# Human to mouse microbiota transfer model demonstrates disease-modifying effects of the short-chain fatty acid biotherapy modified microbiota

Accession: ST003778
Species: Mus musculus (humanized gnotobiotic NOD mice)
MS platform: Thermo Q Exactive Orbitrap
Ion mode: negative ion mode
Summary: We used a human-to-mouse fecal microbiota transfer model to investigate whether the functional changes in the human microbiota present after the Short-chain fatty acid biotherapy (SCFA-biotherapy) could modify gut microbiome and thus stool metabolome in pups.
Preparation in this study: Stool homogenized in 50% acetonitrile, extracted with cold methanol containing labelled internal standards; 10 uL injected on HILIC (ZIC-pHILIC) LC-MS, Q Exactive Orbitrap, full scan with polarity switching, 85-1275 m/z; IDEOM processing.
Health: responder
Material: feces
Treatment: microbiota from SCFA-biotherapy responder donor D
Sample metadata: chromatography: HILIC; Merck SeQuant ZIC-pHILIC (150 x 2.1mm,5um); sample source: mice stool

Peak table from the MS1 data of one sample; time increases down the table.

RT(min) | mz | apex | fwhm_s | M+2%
5.10 | 219.1752 | 4.5e5 | 6 | -
5.10 | 235.1701 | 3.9e5 | 5 | -
5.12 | 355.1620 | 1.6e6 | 24 | -
5.12 | 287.0560 | 1.4e6 | 24 | -
5.12 | 378.1181 | 1.1e6 | 28 | -
5.12 | 179.0699 | 7.2e5 | 10 | -
5.12 | 273.0970 | 5.8e5 | 5 | -
5.12 | 223.0977 | 4.8e5 | 6 | -
5.12 | 298.0923 | 4.4e5 | 13 | -
5.13 | 347.1354 | 2.7e6 | 18 | -
5.13 | 365.1348 | 1.7e6 | 27 | -
5.13 | 259.1298 | 1.6e6 | 25 | -
5.13 | 252.0599 | 1.5e6 | 20 | -
5.13 | 199.1085 | 7.5e5 | 15 | -
5.13 | 241.1077 | 6.1e5 | 66 | -
5.13 | 339.0717 | 5.6e5 | 31 | -
5.13 | 472.3501 | 5.2e5 | 54 | -
5.13 | 313.0919 | 4.9e5 | 39 | -
5.13 | 280.1186 | 4.5e5 | 17 | -
5.15 | 639.1555 | 2.2e6 | 25 | -
5.15 | 303.0894 | 2.0e6 | 23 | -
5.15 | 287.1494 | 1.7e6 | 34 | -
5.15 | 238.0718 | 1.6e6 | 44 | -
5.15 | 210.0769 | 1.1e6 | 74 | -
5.15 | 212.0925 | 1.1e6 | 24 | -
5.15 | 215.1398 | 9.6e5 | 19 | -
5.15 | 348.1084 | 8.6e5 | 29 | -
5.15 | 609.1446 | 8.6e5 | 46 | -
5.15 | 649.2710 | 8.4e5 | 14 | -
5.15 | 309.0977 | 8.4e5 | 17 | -
5.15 | 263.0580 | 7.5e5 | 21 | -
5.15 | 322.0930 | 7.4e5 | 14 | -
5.15 | 277.1215 | 7.4e5 | 35 | -
5.15 | 395.0972 | 7.0e5 | 31 | -
5.15 | 411.1878 | 5.8e5 | 18 | -
5.15 | 274.1295 | 5.4e5 | 17 | -
5.15 | 320.0773 | 4.8e5 | 19 | -
5.15 | 197.0817 | 4.6e5 | 59 | -
5.15 | 307.1407 | 4.6e5 | 6 | -
5.16 | 554.1395 | 1.9e6 | 20 | -
5.16 | 351.1561 | 6.8e5 | 22 | -
5.16 | 305.0669 | 6.1e5 | 15 | -
5.16 | 158.0947 | 5.9e5 | 17 | -
5.16 | 304.1345 | 5.0e5 | 6 | -
5.16 | 294.0702 | 4.4e5 | 9 | -
5.18 | 545.1283 | 1.4e6 | 14 | -
5.18 | 359.1450 | 1.4e6 | 13 | -
5.18 | 325.0925 | 1.2e6 | 28 | -
5.18 | 255.0509 | 1.1e6 | 31 | -
5.18 | 229.1193 | 9.0e5 | 18 | -
5.18 | 336.1084 | 8.8e5 | 23 | -
5.18 | 377.2173 | 8.5e5 | 25 | -
5.18 | 222.0770 | 7.8e5 | 30 | -
5.18 | 236.0920 | 6.9e5 | 12 | -
5.18 | 315.0505 | 5.1e5 | 14 | -
5.18 | 172.0978 | 4.5e5 | 11 | -
5.19 | 256.0647 | 3.0e6 | 23 | -
5.19 | 295.0819 | 2.5e6 | 27 | -
5.19 | 353.0872 | 6.8e5 | 13 | -
5.19 | 363.1804 | 6.4e5 | 19 | -
5.19 | 304.5711 | 6.1e5 | 10 | -
5.19 | 232.0619 | 5.9e5 | 22 | -
5.19 | 366.1179 | 5.4e5 | 19 | -
5.19 | 183.0660 | 5.2e5 | 100 | -
5.19 | 301.0559 | 5.1e5 | 34 | -
5.19 | 394.1134 | 4.8e5 | 21 | -
5.19 | 491.3655 | 4.5e5 | 70 | -
5.19 | 261.0768 | 4.4e5 | 7 | -
5.19 | 218.0822 | 4.3e5 | 8 | -
5.19 | 281.1017 | 4.3e5 | 10 | -
5.19 | 365.0867 | 4.2e5 | 12 | -
5.19 | 181.0867 | 4.1e5 | 9 | -
5.19 | 289.1410 | 4.1e5 | 11 | -
5.19 | 457.3351 | 3.9e5 | 12 | -
5.19 | 380.1799 | 3.4e5 | 5 | -
5.21 | 224.0925 | 2.3e6 | 25 | -
5.21 | 311.0770 | 1.5e6 | 32 | -
5.21 | 208.0613 | 1.4e6 | 21 | -
5.21 | 293.1505 | 1.1e6 | 25 | -
5.21 | 240.0873 | 1.0e6 | 50 | -
5.21 | 350.1239 | 8.7e5 | 11 | -
5.21 | 283.0819 | 8.5e5 | 19 | -
5.21 | 297.0968 | 6.7e5 | 26 | -
5.21 | 215.0924 | 5.2e5 | 56 | -
5.21 | 283.0619 | 4.7e5 | 61 | -
5.21 | 348.1397 | 4.3e5 | 16 | -
5.21 | 262.1081 | 4.2e5 | 6 | -
5.21 | 278.0666 | 4.2e5 | 9 | -
5.21 | 213.0405 | 4.0e5 | 6 | -
5.21 | 272.1130 | 3.7e5 | 7 | -
5.22 | 281.0666 | 1.2e6 | 27 | -
5.22 | 201.0766 | 5.8e5 | 47 | -
5.22 | 232.1185 | 5.5e5 | 26 | -
5.22 | 143.0712 | 5.3e5 | 28 | -
5.22 | 265.0367 | 4.4e5 | 28 | -
5.22 | 169.0867 | 4.3e5 | 4 | -
5.22 | 308.0767 | 4.2e5 | 13 | -
5.22 | 130.0871 | 4.2e5 | 15 | -
5.22 | 178.0508 | 3.7e5 | 5 | -
5.22 | 442.1940 | 3.3e5 | 5 | -
